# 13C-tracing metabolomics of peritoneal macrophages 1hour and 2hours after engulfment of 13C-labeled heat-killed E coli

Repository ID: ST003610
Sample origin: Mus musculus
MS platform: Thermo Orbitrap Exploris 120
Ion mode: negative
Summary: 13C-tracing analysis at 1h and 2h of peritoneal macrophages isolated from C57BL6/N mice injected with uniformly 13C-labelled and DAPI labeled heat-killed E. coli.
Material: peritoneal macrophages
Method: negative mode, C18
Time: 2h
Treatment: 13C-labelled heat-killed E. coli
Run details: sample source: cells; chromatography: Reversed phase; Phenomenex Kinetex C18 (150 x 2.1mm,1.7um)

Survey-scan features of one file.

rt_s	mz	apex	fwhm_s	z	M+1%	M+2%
5	234.976	6.8e5	3	-	-	-
6	116.929	1.8e6	1	-	-	-
6	116.929	1.9e6	4	-	-	-
6	141.017	5.8e5	2	-	-	-
8	116.929	1.8e6	4	-	-	-
9	234.976	7.0e5	4	-	-	-
11	234.976	6.4e5	1	-	-	-
11	116.929	1.9e6	6	-	-	-
13	134.895	5.8e5	2	-	-	-
14	145.963	1.3e6	3	-	-	-
15	234.976	7.2e5	4	-	-	-
15	141.017	5.7e5	2	-	-	-
16	234.976	6.9e5	1	-	-	-
17	145.963	1.2e6	2	-	-	-
17	234.976	6.6e5	1	-	-	-
17	134.895	5.9e5	6	-	-	-
20	116.929	1.7e6	1	-	-	-
20	145.963	1.3e6	7	-	-	-
21	234.976	7.3e5	4	-	-	-
21	141.017	6.3e5	5	-	-	-
22	141.017	5.8e5	2	-	-	-
24	145.963	1.3e6	2	-	-	-
24	234.976	6.7e5	1	-	-	-
25	116.929	1.8e6	2	-	-	-
28	116.929	1.8e6	3	-	-	-
28	145.963	1.3e6	1	-	-	-
28	141.017	6.0e5	1	-	-	-
29	234.976	7.0e5	3	-	-	-
29	116.929	1.8e6	1	-	-	-
31	116.929	2.1e6	3	-	-	-
31	202.079	1.4e6	20	-	-	-
31	338.989	2.3e6	2	1	6	2
31	184.986	8.3e5	1	-	-	-
31	234.976	7.2e5	4	-	-	-
31	141.017	5.8e5	2	-	-	-
31	348.001	2.1e6	2	1	9	19
31	344.005	9.4e5	2	1	11	-
31	347.003	1.1e7	2	1	9	38
31	172.998	5.9e5	2	-	-	-
32	174.041	1.4e6	2	1	6	-
32	606.075	1.1e6	2	1	19	6
32	345.003	1.1e6	2	1	8	-
33	217.003	6.0e5	10	-	-	-
33	259.022	6.6e6	2	1	7	2
33	558.065	2.0e6	2	1	16	4
33	268.916	1.9e6	1	-	-	-
33	358.948	7.5e5	1	1	11	-
33	78.959	2.2e6	1	-	-	-
34	136.892	3.5e6	1	-	-	-
34	194.947	2.5e6	1	-	-	-
34	176.936	2.1e6	1	-	-	-
34	174.041	1.6e6	2	1	6	-
34	145.963	1.5e6	16	-	-	-
34	356.999	8.1e5	2	1	7	-
34	96.970	2.1e7	2	-	-	-
34	134.895	1.1e7	2	-	-	-
34	132.030	5.6e6	2	1	6	2
34	132.946	5.5e6	1	-	-	-
34	323.029	4.9e6	2	1	10	2
34	196.895	4.8e6	2	-	-	-
34	146.046	4.7e6	2	1	7	2
34	184.986	2.2e6	2	1	4	2
34	191.020	2.0e6	1	1	9	3
34	133.014	2.0e6	2	1	7	2
34	324.094	1.7e6	1	1	11	-
34	135.030	1.7e6	1	1	5	-
34	115.004	1.3e6	1	1	6	-
34	135.895	1.3e6	2	1	6	34
34	168.991	1.1e6	2	1	3	-
34	322.045	1.0e6	2	1	9	-
34	421.006	1.0e6	2	1	11	-
34	140.012	9.8e5	1	-	-	-
34	229.012	9.3e5	2	1	7	-
34	175.025	4.8e7	1	1	6	1
34	96.970	2.2e7	2	-	-	-
34	343.995	3.2e6	2	1	10	2
34	134.943	1.9e6	1	-	-	-
34	165.837	1.5e6	1	-	-	-
34	163.840	1.4e6	1	-	-	-
34	153.869	1.1e6	3	-	-	-
34	162.842	9.8e5	1	-	-	-
34	226.996	7.9e5	2	1	6	33
34	160.842	7.8e5	1	-	-	-
34	155.866	7.8e5	4	-	-	-
34	164.840	7.4e5	1	-	-	-
34	245.043	7.2e5	1	-	-	-
34	162.839	6.0e5	2	-	-	-
34	89.024	7.0e6	1	1	3	-
34	347.040	5.5e6	1	1	11	2
34	362.051	2.7e6	2	1	10	-
34	287.052	7.5e5	1	1	8	-
34	168.043	5.7e5	2	-	-	-
35	306.077	2.1e7	1	1	10	4
35	128.035	1.6e6	1	1	10	-
35	300.040	1.1e6	1	1	9	6
35	404.053	7.4e5	1	1	10	-
35	89.024	5.3e6	2	1	4	-
35	134.895	9.2e6	1	-	-	-
35	167.021	3.6e6	1	1	6	-
35	197.808	3.1e6	3	1	2	49
35	195.811	2.4e6	2	1	2	-
35	166.018	1.1e6	1	-	-	-
36	431.091	7.1e5	1	1	11	-
36	124.007	2.6e7	1	1	2	5
36	249.022	3.4e6	1	-	-	-
36	145.062	8.1e5	1	1	6	-
37	346.056	4.7e6	1	1	12	-
37	471.071	1.3e6	1	-	-	-
37	362.106	1.3e6	1	-	-	-
37	237.091	8.3e6	1	1	9	5
37	271.004	2.7e6	1	1	4	7
37	384.088	5.8e5	1	-	-	-
37	141.017	8.8e6	1	-	-	-
37	215.033	5.5e6	1	1	7	31
37	127.001	5.1e6	1	-	-	-
37	112.986	1.8e6	1	-	-	-
37	181.966	1.3e6	1	-	-	-
37	217.048	7.1e5	1	-	-	-
37	179.056	2.4e6	1	1	6	-
37	181.072	1.5e6	1	1	6	-
37	191.995	1.1e6	2	-	-	-
37	116.972	8.9e5	1	-	-	-
38	223.020	3.5e6	1	1	6	-
38	209.004	2.1e6	1	1	7	-
38	206.010	1.1e6	2	1	4	-
38	102.957	7.4e5	2	-	-	-
38	141.017	4.0e7	4	1	4	1
38	127.001	2.1e7	4	1	3	1
38	305.023	6.9e6	1	1	8	2
38	291.007	6.0e6	1	1	7	2
38	112.986	5.6e6	2	1	2	-
38	373.010	4.6e6	1	1	11	2
38	387.026	4.1e6	1	1	10	-
38	358.995	2.4e6	1	1	10	7
38	276.992	2.4e6	1	1	7	-
38	455.014	2.2e6	1	1	13	-
38	469.029	1.8e6	1	1	11	-
38	440.998	1.5e6	1	1	8	9
38	537.017	1.2e6	1	1	14	-
38	388.984	1.1e6	2	1	9	5
38	403.000	1.1e6	2	1	9	7
38	320.997	1.1e6	2	1	7	9
38	470.988	9.3e5	1	-	-	-
38	523.001	8.8e5	1	1	16	8
38	194.989	8.1e5	2	-	-	-
38	551.032	8.0e5	1	-	-	-
38	344.979	7.9e5	1	1	8	22
38	426.982	6.5e5	1	1	9	25
38	485.003	6.0e5	1	-	-	-
38	552.991	5.9e5	1	1	22	-
38	619.020	5.8e5	1	-	-	-
38	262.976	5.7e5	2	-	-	-
38	156.991	1.5e6	5	-	-	-
38	306.981	7.5e5	2	1	8	6
38	142.975	6.3e5	4	-	-	-
39	103.040	7.1e5	3	-	-	-
39	173.009	7.0e5	1	-	-	-
39	116.072	6.0e5	1	-	-	-
40	267.073	5.9e5	1	-	-	-
40	100.934	6.7e5	2	-	-	-
40	112.986	4.4e6	4	-	-	-
41	134.047	8.5e5	2	1	6	-
41	99.006	7.4e5	5	-	-	-
42	130.944	6.7e5	5	-	-	-
43	127.001	5.0e6	1	-	-	-
44	160.936	5.8e5	2	-	-	-
44	116.929	1.8e6	2	-	-	-
44	194.906	7.8e5	1	-	-	-
45	116.929	1.8e6	1	-	-	-
45	217.003	5.9e5	5	-	-	-
45	116.929	1.8e6	1	-	-	-
45	112.986	7.1e5	1	-	-	-
46	217.003	6.1e5	3	1	7	-
47	145.963	1.3e6	8	-	-	-
48	235.974	5.7e5	14	-	-	-
49	116.929	1.8e6	2	-	-	-
51	116.929	1.9e6	4	-	-	-
51	116.929	1.8e6	1	-	-	-
52	234.976	6.8e5	14	-	-	-
53	234.976	6.8e5	1	-	-	-
53	141.017	6.1e5	1	-	-	-
54	116.929	1.9e6	2	-	-	-
54	141.017	6.6e5	23	-	-	-
54	116.929	1.8e6	1	-	-	-
55	145.963	1.3e6	14	-	-	-
57	235.974	5.8e5	8	-	-	-
57	116.929	1.8e6	2	-	-	-
61	116.929	1.8e6	2	-	-	-
62	235.974	6.2e5	5	-	-	-
62	116.929	1.8e6	4	-	-	-
65	235.974	6.2e5	2	-	-	-
67	116.929	1.8e6	4	-	-	-
70	234.976	7.4e5	25	-	-	-
71	235.974	6.8e5	3	-	-	-
71	116.929	1.8e6	5	-	-	-
72	116.929	1.8e6	1	-	-	-
73	145.963	1.3e6	3	-	-	-
77	145.963	1.3e6	3	-	-	-
77	141.017	5.8e5	1	-	-	-
78	116.929	1.8e6	2	-	-	-
78	234.976	7.2e5	2	-	-	-
78	141.017	6.1e5	2	-	-	-
80	141.017	6.4e5	1	-	-	-
81	116.929	1.8e6	2	-	-	-
81	145.963	1.3e6	4	-	-	-
84	141.017	6.0e5	2	-	-	-
84	116.929	1.9e6	2	-	-	-
84	234.976	7.4e5	6	-	-	-
85	141.017	6.1e5	3	-	-	-
86	145.963	1.2e6	2	-	-	-
87	116.929	1.8e6	3	-	-	-
88	141.017	6.1e5	3	-	-	-
89	145.963	1.2e6	3	-	-	-
90	116.929	1.8e6	3	-	-	-
90	116.929	1.7e6	2	-	-	-
92	145.963	1.3e6	2	-	-	-
92	234.976	7.3e5	5	-	-	-
92	141.017	6.2e5	2	-	-	-
93	145.963	1.3e6	1	-	-	-
93	116.929	1.8e6	4	-	-	-
94	234.976	7.7e5	2	-	-	-
94	141.017	6.1e5	2	-	-	-
94	145.963	1.2e6	1	-	-	-
95	116.929	1.7e6	5	-	-	-
98	141.017	5.9e5	3	-	-	-
100	116.929	1.6e6	1	-	-	-
100	145.963	1.3e6	5	-	-	-
100	234.976	8.4e5	6	-	-	-
102	145.963	1.3e6	4	-	-	-
103	103.040	1.0e6	2	1	5	-
104	141.017	6.6e5	4	-	-	-
104	116.929	2.3e6	3	-	-	-
104	235.974	8.4e5	39	1	6	-
105	171.103	7.0e5	5	1	10	-
105	168.989	1.1e6	1	1	3	-
105	234.976	9.5e5	11	-	-	-
105	221.082	2.3e6	1	1	12	-
105	215.129	1.1e6	2	1	12	-
105	141.017	8.2e5	2	-	-	-
106	127.001	5.8e5	10	-	-	-
106	145.963	1.4e6	2	-	-	-
106	185.118	5.9e5	1	-	-	-
107	241.073	8.5e5	2	2	40	-
107	134.895	8.1e5	2	-	-	-
107	145.963	1.5e6	1	-	-	-
107	127.001	6.9e5	1	-	-	-
107	447.187	9.6e5	2	1	23	-
107	249.078	7.1e5	2	2	30	-
107	185.118	6.8e5	3	1	13	-
108	248.080	9.2e6	2	2	26	-
108	497.167	1.4e6	2	1	24	7
108	141.017	1.2e6	2	-	-	-
108	187.134	6.7e5	1	-	-	-
108	299.044	2.9e6	4	1	5	-
108	251.096	1.1e6	2	1	11	-
108	134.895	8.7e5	1	-	-	-
108	255.088	8.3e5	2	2	34	-
108	112.986	7.9e5	16	-	-	-
108	145.963	1.5e6	2	-	-	-
108	127.001	8.3e5	3	-	-	-
108	228.161	8.1e5	2	1	12	-
108	353.032	7.2e5	4	-	-	-
109	116.929	7.5e6	4	-	-	-
110	134.895	1.5e6	3	-	-	-
110	239.078	3.3e7	5	1	8	7
110	299.099	9.2e6	6	1	8	7
110	240.077	3.4e6	6	1	13	6
110	533.224	2.4e6	2	1	25	5
110	339.003	1.3e6	6	1	19	-
110	300.098	7.2e5	6	1	26	-
110	285.083	1.3e7	6	1	8	7
110	275.054	7.8e6	6	-	-	-
110	277.051	3.2e6	6	1	7	7
110	221.067	1.1e6	5	-	-	-
110	286.083	1.1e6	6	-	-	-
110	443.142	9.6e5	5	1	20	16
110	276.054	7.0e5	6	1	14	38
110	103.040	6.0e5	3	1	7	-
111	141.017	1.3e6	3	1	6	-
111	117.929	9.2e5	12	-	-	-
111	242.176	1.4e7	2	1	14	1
111	145.963	1.6e6	7	-	-	-
111	127.001	7.2e5	1	-	-	-
111	315.181	7.0e5	2	1	24	-
111	116.929	8.2e6	3	-	-	-
112	619.261	1.4e6	2	1	31	8
112	283.104	9.0e5	10	-	-	-
112	345.050	6.4e5	8	-	-	-
112	201.150	6.3e5	2	1	9	-
113	207.106	2.2e6	6	1	10	-
113	243.160	2.1e6	2	1	13	-
113	253.145	8.3e5	2	1	14	-
113	161.100	1.2e6	5	-	-	-
113	359.066	6.8e5	7	1	12	11
113	222.121	6.7e5	10	-	-	-
114	221.121	1.2e7	11	1	11	-
114	116.929	7.5e6	3	-	-	-
114	141.017	1.5e6	5	-	-	-
114	207.106	2.2e6	5	1	10	5
114	237.098	1.6e6	9	-	-	-
114	705.298	8.2e5	2	1	38	9
114	277.184	2.3e6	3	1	15	6
115	297.153	1.1e7	2	1	16	4
115	265.148	1.1e7	2	1	13	5
115	215.165	1.9e6	2	1	13	-
115	791.334	6.0e5	2	1	44	-
116	116.929	6.5e6	8	-	-	-
116	145.963	1.6e6	1	-	-	-
116	213.150	4.2e6	2	1	14	-
116	291.200	1.7e6	2	1	18	6
116	141.017	1.3e6	21	-	-	-
116	199.134	7.3e5	5	1	12	-
117	211.127	9.3e5	11	-	-	-
117	311.169	3.0e7	2	1	18	5
117	279.164	9.4e5	2	-	-	-
117	293.176	7.6e6	2	1	16	-
117	309.174	3.2e6	1	1	17	9
118	145.963	1.6e6	3	-	-	-
118	305.216	5.9e5	2	1	16	-
118	353.200	2.6e6	2	1	13	4
119	325.184	2.7e7	2	1	19	5
119	277.145	1.2e6	2	1	17	-
119	332.174	7.8e5	2	2	51	-
119	421.227	7.1e5	1	1	23	-
119	401.302	5.9e5	2	1	25	-
119	293.179	2.1e6	1	1	14	5
119	397.227	1.2e6	1	1	25	-
119	366.222	9.2e5	4	-	-	-
119	227.165	8.6e5	2	1	19	-
119	117.929	7.1e5	11	-	-	-
119	229.181	6.3e5	3	1	17	-
120	366.221	9.5e5	1	-	-	-
120	339.200	1.8e7	2	1	21	5
120	143.108	1.9e6	2	1	10	-
120	599.320	1.2e6	1	1	24	-
121	365.088	3.9e6	3	1	14	9
121	351.073	2.1e6	2	1	11	9
121	337.206	1.1e6	1	-	-	-
121	145.963	1.8e6	2	-	-	-
121	473.283	1.4e6	2	1	30	-
121	366.221	1.2e6	1	-	-	-
121	352.206	1.7e6	5	-	-	-
122	417.211	1.4e6	2	1	30	-
122	381.232	8.2e5	2	1	16	-
122	239.060	5.6e6	2	1	7	8
122	223.028	2.2e6	2	1	5	11
122	366.221	1.3e6	1	-	-	-
122	747.566	1.2e6	15	-	-	-
122	240.059	9.6e5	1	-	-	-
122	145.963	1.6e6	1	-	-	-
122	285.207	7.2e5	4	-	-	-
123	357.123	1.1e6	12	1	20	-
123	347.094	5.7e5	10	-	-	-
123	761.581	2.8e6	22	-	-	-
123	145.963	1.4e6	2	-	-	-
124	243.197	1.9e6	2	1	16	-
124	239.129	1.6e6	2	1	15	-
124	429.180	1.2e6	15	-	-	-
124	311.117	6.9e5	12	-	-	-
124	134.895	6.0e6	9	-	-	-
124	227.165	8.3e5	2	-	-	-
125	443.196	8.3e5	14	1	28	20
125	145.963	1.9e6	5	-	-	-
125	762.585	1.2e6	22	-	-	-
126	366.222	2.9e6	4	-	-	-
126	157.123	1.6e7	1	1	10	-
126	487.419	4.4e6	2	1	30	4
126	463.328	1.4e6	2	1	31	8
126	389.273	9.4e5	15	-	-	-
126	473.218	5.5e6	2	1	26	6
126	459.202	1.7e6	2	1	25	-
126	449.174	9.7e5	1	1	22	27
126	446.171	9.0e5	13	-	-	-
127	255.197	2.6e6	2	1	18	-
127	421.148	2.1e6	19	-	-	-
127	371.138	1.2e6	11	-	-	-
127	816.576	9.0e5	20	-	-	-
127	840.576	6.2e5	21	-	-	-
127	365.164	6.4e6	16	-	-	-
127	383.175	9.8e5	15	-	-	-
127	211.134	4.1e6	2	1	16	-
128	257.212	7.1e5	3	-	-	-
128	313.239	1.1e6	2	1	19	-
128	419.151	4.6e6	19	-	-	-
128	411.170	3.2e6	15	-	-	-
128	377.290	2.4e6	20	-	-	-
129	366.163	7.3e5	9	1	31	-
129	80.917	5.8e5	18	-	-	-
129	366.222	4.1e6	4	-	-	-
129	202.079	3.3e6	23	-	-	-
129	377.299	1.7e6	17	-	-	-
129	269.212	7.9e5	2	-	-	-
129	126.965	6.7e5	38	-	-	-
129	315.254	1.3e7	2	1	19	-
130	257.176	2.2e7	1	1	16	-
130	587.471	4.6e6	2	1	44	7
130	116.929	4.4e6	1	-	-	-
130	563.381	2.0e6	2	1	32	-
130	465.307	1.3e6	16	1	42	-
130	243.197	7.4e5	2	-	-	-
